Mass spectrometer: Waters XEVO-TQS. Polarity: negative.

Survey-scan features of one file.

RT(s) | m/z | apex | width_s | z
352 | 175.413 | 1.7e6 | 24 | -
352 | 220.932 | 1.5e6 | 21 | -
352 | 219.331 | 1.5e6 | 16 | -
352 | 375.469 | 1.3e6 | 24 | -
352 | 195.580 | 1.1e6 | 40 | -
352 | 290.904 | 4.9e5 | 24 | -
354 | 324.833 | 2.5e6 | 16 | -
354 | 194.363 | 2.3e6 | 11 | -
354 | 252.749 | 1.5e6 | 16 | -
354 | 221.188 | 1.4e6 | 29 | -
354 | 218.563 | 1.3e6 | 24 | -
354 | 283.478 | 1.3e6 | 21 | -
354 | 252.941 | 1.3e6 | 24 | -
354 | 332.643 | 1.1e6 | 26 | -
357 | 218.435 | 2.6e6 | 16 | -
357 | 141.225 | 1.5e6 | 58 | -
357 | 133.158 | 1.1e6 | 40 | -
359 | 194.940 | 3.1e6 | 58 | -
359 | 154.606 | 1.7e6 | 16 | -
359 | 254.734 | 1.2e6 | 34 | -
359 | 165.106 | 9.6e5 | 26 | -
359 | 248.524 | 7.8e5 | 26 | -
359 | 291.288 | 6.1e5 | 24 | -
362 | 202.622 | 1.1e6 | 47 | -
362 | 196.732 | 1.0e6 | 34 | -
362 | 236.809 | 5.8e5 | 29 | -
365 | 203.006 | 2.0e6 | 18 | -
365 | 325.153 | 1.5e6 | 21 | -
365 | 255.246 | 9.1e5 | 58 | -
367 | 94.424 | 1.2e6 | 47 | -
367 | 254.926 | 1.0e6 | 34 | -
367 | 116.448 | 9.5e5 | 16 | -
367 | 116.384 | 8.9e5 | 29 | -
367 | 292.953 | 7.7e5 | 18 | -
370 | 195.004 | 3.7e6 | 21 | -
370 | 154.926 | 2.0e6 | 21 | -
370 | 59.530 | 1.3e6 | 29 | -
370 | 115.232 | 8.4e5 | 42 | -
373 | 232.519 | 1.2e6 | 42 | -
373 | 283.030 | 1.1e6 | 50 | -
373 | 237.129 | 9.1e5 | 18 | -
373 | 232.775 | 7.2e5 | 29 | -
373 | 208.896 | 5.6e5 | 21 | -
373 | 220.548 | 5.5e5 | 26 | -
375 | 196.668 | 2.0e6 | 24 | -
375 | 196.860 | 1.9e6 | 13 | -
375 | 173.364 | 1.1e6 | 18 | -
375 | 62.091 | 1.0e6 | 50 | -
375 | 255.438 | 1.0e6 | 21 | -
375 | 159.152 | 8.8e5 | 32 | -
375 | 164.850 | 5.3e5 | 45 | -
378 | 173.300 | 1.8e6 | 24 | -
378 | 154.478 | 1.4e6 | 42 | -
378 | 237.897 | 1.1e6 | 26 | -
378 | 114.592 | 1.1e6 | 42 | -
378 | 61.963 | 9.6e5 | 24 | -
378 | 339.045 | 7.5e5 | 16 | -
378 | 336.740 | 7.2e5 | 21 | -
378 | 196.604 | 6.6e5 | 11 | -
378 | 173.941 | 5.5e5 | 21 | -
381 | 194.684 | 3.1e6 | 16 | -
381 | 115.040 | 2.1e6 | 26 | -
381 | 141.289 | 1.9e6 | 24 | -
381 | 173.877 | 1.5e6 | 24 | -
381 | 116.512 | 1.4e6 | 32 | -
381 | 119.137 | 1.3e6 | 34 | -
381 | 158.832 | 1.3e6 | 32 | -
381 | 159.024 | 1.1e6 | 21 | -
381 | 225.221 | 1.0e6 | 13 | -
381 | 200.894 | 6.5e5 | 29 | -
383 | 95.192 | 4.2e6 | 11 | -
383 | 95.128 | 3.1e6 | 13 | -
383 | 94.680 | 3.1e6 | 16 | -
383 | 95.256 | 3.1e6 | 37 | -
383 | 194.619 | 2.8e6 | 47 | -
383 | 154.990 | 1.9e6 | 18 | -
383 | 166.642 | 1.8e6 | 13 | -
383 | 197.116 | 1.4e6 | 87 | -
383 | 233.031 | 1.1e6 | 84 | -
383 | 201.150 | 9.3e5 | 26 | -
383 | 273.555 | 5.4e5 | 29 | -
386 | 221.060 | 1.8e6 | 37 | -
386 | 197.052 | 1.8e6 | 26 | -
386 | 197.180 | 1.6e6 | 24 | -
386 | 240.778 | 9.1e5 | 16 | -
386 | 114.528 | 8.9e5 | 24 | -
386 | 61.515 | 5.9e5 | 18 | -
388 | 283.094 | 1.3e6 | 8 | -
388 | 116.448 | 1.3e6 | 13 | -
388 | 197.244 | 1.1e6 | 37 | -
388 | 118.817 | 1.1e6 | 37 | -
388 | 272.851 | 1.1e6 | 24 | -
388 | 283.286 | 8.6e5 | 16 | -
388 | 235.016 | 7.7e5 | 21 | -
388 | 219.331 | 7.2e5 | 26 | -
388 | 195.644 | 7.0e5 | 37 | -
388 | 305.244 | 6.9e5 | 45 | -
388 | 254.670 | 6.5e5 | 50 | -
391 | 166.834 | 2.0e6 | 13 | -
391 | 166.898 | 1.7e6 | 53 | -
